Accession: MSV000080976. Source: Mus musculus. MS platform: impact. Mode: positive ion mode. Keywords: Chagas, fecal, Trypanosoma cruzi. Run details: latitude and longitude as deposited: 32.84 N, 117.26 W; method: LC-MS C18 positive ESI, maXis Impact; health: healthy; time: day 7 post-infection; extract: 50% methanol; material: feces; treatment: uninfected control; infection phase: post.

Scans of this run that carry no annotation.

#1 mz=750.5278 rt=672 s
233.180;0.360
409.272;0.490
417.265;0.458
424.278;0.386
447.297;0.840
453.296;0.522
467.810;0.387
475.307;0.450
504.332;0.557
505.339;0.448
554.375;0.451
562.372;0.590
591.398;0.400
621.420;0.387
679.458;0.362
686.803;0.654
687.139;0.617
687.473;0.593
701.475;0.664
701.815;1.000
702.147;0.493
737.500;0.416

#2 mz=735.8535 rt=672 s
117.094;0.190
132.106;0.200
389.255;0.193
419.266;0.184
447.296;0.281
453.296;0.245
482.314;0.182
489.325;0.180
505.333;0.209
525.359;0.184
535.343;0.199
621.426;0.222
686.805;0.726
687.141;1.000
687.477;0.557
687.812;0.296
688.143;0.197
709.474;0.200
716.150;0.413
716.494;0.569
716.828;0.333
733.515;0.182

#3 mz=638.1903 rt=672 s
467.319;0.804
518.353;0.823
634.671;1.000
635.428;0.853

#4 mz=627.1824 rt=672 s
226.951;0.447
490.321;0.339
624.455;1.000
624.964;0.673
625.447;0.644

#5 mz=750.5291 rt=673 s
388.247;0.436
409.271;0.441
417.267;0.705
438.291;0.534
446.289;0.620
447.292;0.584
475.307;0.574
504.329;0.504
505.333;0.526
562.386;0.433
686.806;0.445
687.152;0.460
701.489;0.688
701.816;1.000
702.157;0.481
735.495;0.597

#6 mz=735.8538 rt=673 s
99.084;0.213
157.126;0.151
175.136;0.173
186.128;0.145
313.204;0.165
395.251;0.225
409.272;0.179
424.272;0.210
438.288;0.153
453.796;0.177
482.322;0.221
482.817;0.177
511.337;0.235
540.361;0.158
686.807;0.574
687.145;1.000
687.476;0.441
687.816;0.299
716.159;0.201
716.829;0.159
732.837;0.159
733.492;0.159

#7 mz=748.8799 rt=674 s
117.094;0.396
395.257;0.408
446.288;0.563
467.309;0.473
475.311;0.555
504.332;0.545
505.343;0.443
533.354;0.541
562.374;0.784
621.425;0.447
686.804;0.834
687.146;0.814
687.478;0.441
701.482;0.651
701.818;0.535
737.502;0.437
745.180;0.825
745.506;0.884
745.844;1.000
746.513;0.747
746.770;0.478
747.020;0.543

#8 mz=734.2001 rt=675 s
175.138;0.161
389.256;0.164
409.267;0.230
438.289;0.222
447.300;0.185
453.798;0.172
467.312;0.307
482.312;0.190
482.822;0.193
511.339;0.162
525.351;0.214
540.358;0.166
563.378;0.177
679.469;0.179
686.803;0.724
687.140;1.000
687.476;0.556
687.800;0.158
709.474;0.239
730.832;0.323
731.167;0.479
731.498;0.220

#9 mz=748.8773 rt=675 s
388.249;0.388
389.254;0.375
417.266;0.510
417.768;0.358
446.287;0.452
447.294;0.441
475.305;0.601
496.334;0.398
504.329;0.490
621.422;0.479
679.457;0.484
686.809;0.475
687.145;0.700
701.479;0.512
701.822;0.688
737.502;0.557
745.160;0.583
745.508;1.000
745.837;0.694
746.172;0.548
746.756;0.372
747.266;0.520

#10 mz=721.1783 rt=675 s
132.104;0.165
371.233;0.075
389.251;0.060
409.264;0.065
438.291;0.069
487.324;0.056
489.320;0.078
505.333;0.093
679.468;0.060
686.806;0.078
701.481;0.913
701.817;1.000
702.150;0.672
702.484;0.295
702.813;0.100
707.724;0.068
717.499;0.069
718.477;0.119
718.728;0.408
718.980;0.312
719.233;0.177
719.496;0.056

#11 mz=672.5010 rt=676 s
99.085;0.316
108.090;0.948
115.079;0.583
117.094;0.643
157.125;0.345
166.131;0.371
175.135;0.658
367.217;0.282
389.255;0.753
447.288;0.655
505.340;0.586
506.339;0.264
541.349;0.238
563.380;0.497
577.382;0.325
621.413;0.284
652.681;0.365
668.795;0.262
669.118;0.253
670.442;0.609
670.700;0.716
670.946;1.000

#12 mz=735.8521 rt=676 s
157.125;0.444
395.252;0.456
409.270;0.488
424.278;0.573
438.289;0.757
447.294;0.563
453.293;0.751
467.310;0.453
482.320;0.473
505.331;0.457
511.336;0.615
540.362;0.617
563.375;0.443
593.385;0.404
621.423;0.521
679.465;0.621
686.803;0.725
687.144;0.977
687.473;1.000
732.985;0.476
733.239;0.897
733.493;0.684

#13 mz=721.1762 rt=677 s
117.095;0.108
132.104;0.203
186.130;0.112
402.260;0.122
409.272;0.109
431.280;0.177
447.303;0.203
467.308;0.151
491.323;0.111
563.384;0.109
679.457;0.142
701.483;1.000
701.818;0.865
702.152;0.518
702.483;0.287
702.822;0.114
707.982;0.121
717.494;0.189
718.477;0.489
718.726;0.328
718.981;0.449
719.229;0.230

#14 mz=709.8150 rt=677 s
686.806;0.885
687.141;1.000
687.476;0.604
687.808;0.275
688.141;0.128
706.151;0.214
706.486;0.295
706.823;0.272
707.161;0.125
707.478;0.115
707.722;0.105
707.826;0.043
707.973;0.090
708.225;0.049

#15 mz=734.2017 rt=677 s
175.137;0.254
186.126;0.289
366.233;0.228
419.267;0.339
424.276;0.245
447.294;0.273
453.295;0.348
467.309;0.347
477.305;0.245
482.323;0.315
489.320;0.269
511.342;0.219
511.837;0.267
525.352;0.227
679.461;0.303
686.805;0.489
687.138;1.000
687.474;0.340
709.478;0.255
730.821;0.265
731.161;0.359
731.505;0.224

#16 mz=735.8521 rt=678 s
117.094;0.339
395.255;0.333
409.267;0.598
438.289;0.389
453.295;0.479
467.309;0.441
482.317;0.462
525.352;0.396
679.461;0.379
686.801;0.470
687.137;0.760
687.476;0.428
709.476;0.436
732.987;0.578
733.237;1.000
733.489;0.759
733.742;0.552

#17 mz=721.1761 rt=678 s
117.096;0.221
175.137;0.242
389.253;0.385
402.257;0.293
431.285;0.267
438.295;0.268
447.293;0.231
460.303;0.186
467.314;0.287
489.323;0.212
496.344;0.186
505.338;0.286
554.375;0.220
563.379;0.196
621.414;0.193
679.463;0.204
701.482;0.732
701.817;1.000
702.151;0.389
718.476;0.324
718.733;0.266
718.987;0.323

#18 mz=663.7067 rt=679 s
133.088;0.376
226.956;0.320
374.236;0.320
388.243;0.294
417.258;0.301
453.294;0.335
591.893;0.283
649.424;0.353
660.191;0.480
660.440;1.000
660.693;0.714
660.947;0.658
661.464;0.457

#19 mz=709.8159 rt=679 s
686.806;0.758
687.141;1.000
687.475;0.692
687.808;0.294
688.143;0.136
688.478;0.041
706.152;0.542
706.488;0.982
706.821;0.896
707.155;0.425
707.481;0.198
707.724;0.170
707.826;0.056
707.977;0.102
708.225;0.079

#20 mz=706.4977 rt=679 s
686.805;0.540
687.139;0.602
687.476;0.346
687.808;0.144
688.146;0.041
702.818;0.051
703.156;0.039
706.487;1.000

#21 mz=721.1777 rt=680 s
380.249;0.485
389.252;0.436
402.263;0.685
409.269;0.786
431.282;1.000
433.278;0.481
438.294;0.425
447.292;0.825
460.299;0.817
460.806;0.410
467.313;0.458
505.332;0.552
525.353;0.446
547.359;0.538
563.374;0.588
621.424;0.673
701.480;0.640
701.811;0.673
702.144;0.652
718.483;0.652
718.727;0.802
718.980;0.417

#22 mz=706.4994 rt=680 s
117.095;0.041
409.269;0.052
438.287;0.051
679.471;0.042
686.806;0.928
687.140;1.000
687.472;0.521
687.809;0.201
688.143;0.092
688.471;0.046
702.819;0.080
703.152;0.056

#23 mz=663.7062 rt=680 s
90.978;0.411
133.090;0.406
158.966;0.579
388.239;0.450
439.279;0.436
446.297;0.530
483.327;0.421
497.322;0.540
504.324;0.386
519.333;0.495
555.355;0.401
569.376;0.460
627.419;0.386
628.408;0.376
643.427;0.456
660.185;1.000
660.449;0.723
661.437;0.708
661.487;0.396

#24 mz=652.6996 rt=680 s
482.314;0.404
546.359;0.292
598.389;0.238
648.935;0.395
649.186;0.972
649.427;1.000
649.690;0.292
649.927;0.360
650.429;0.602

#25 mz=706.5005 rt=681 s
117.094;0.076
157.107;0.070
313.202;0.062
380.245;0.092
389.249;0.082
409.271;0.122
438.288;0.123
438.793;0.074
447.295;0.123
467.312;0.145
467.812;0.060
496.336;0.081
505.341;0.076
525.349;0.067
621.416;0.060
679.466;0.072
686.805;1.000
687.139;0.973
687.477;0.627
687.811;0.262
688.148;0.058
702.806;0.069

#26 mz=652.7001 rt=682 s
432.275;0.515
453.296;0.391
482.315;0.421
497.325;0.442
570.370;0.335
638.187;0.429
649.182;0.605
649.430;1.000
649.686;0.756
649.939;0.648

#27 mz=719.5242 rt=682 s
117.095;0.734
157.127;0.602
175.133;0.615
375.237;0.532
380.245;0.547
409.268;0.500
431.280;0.872
433.280;0.602
438.289;1.000
438.795;0.556
447.295;0.543
460.304;0.680
467.311;0.728
489.328;0.817
518.345;0.608
525.348;0.640
547.362;0.511
665.447;0.527
716.158;0.815
716.486;0.741
716.827;0.642
717.501;0.504

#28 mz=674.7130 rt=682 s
108.090;0.401
157.125;0.410
175.137;0.875
186.127;0.525
313.209;0.415
351.225;0.484
371.241;0.576
389.255;0.668
409.770;0.401
438.291;0.705
447.291;0.839
467.313;0.604
489.324;0.534
498.323;0.410
505.339;1.000
526.355;0.410
545.371;0.401
621.417;0.682
671.185;0.493
671.439;0.548
672.800;0.465
673.127;0.580

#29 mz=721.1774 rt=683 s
175.136;0.689
380.248;0.831
402.263;0.907
409.271;0.695
409.769;0.655
431.281;0.845
433.276;0.709
438.288;0.658
447.295;0.749
460.305;0.834
467.309;1.000
467.814;0.669
489.325;0.716
496.330;0.922
518.343;0.742
554.371;0.657
621.422;0.909
665.442;0.891
718.725;0.662

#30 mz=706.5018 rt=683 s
117.094;0.208
175.137;0.206
331.211;0.144
351.223;0.147
371.242;0.152
380.247;0.250
389.251;0.273
409.271;0.283
409.769;0.174
438.289;0.499
447.294;0.347
467.310;0.381
496.335;0.330
505.336;0.195
525.353;0.237
525.853;0.141
563.376;0.168
679.464;0.306
686.804;1.000
687.140;0.929
687.473;0.644
687.807;0.319
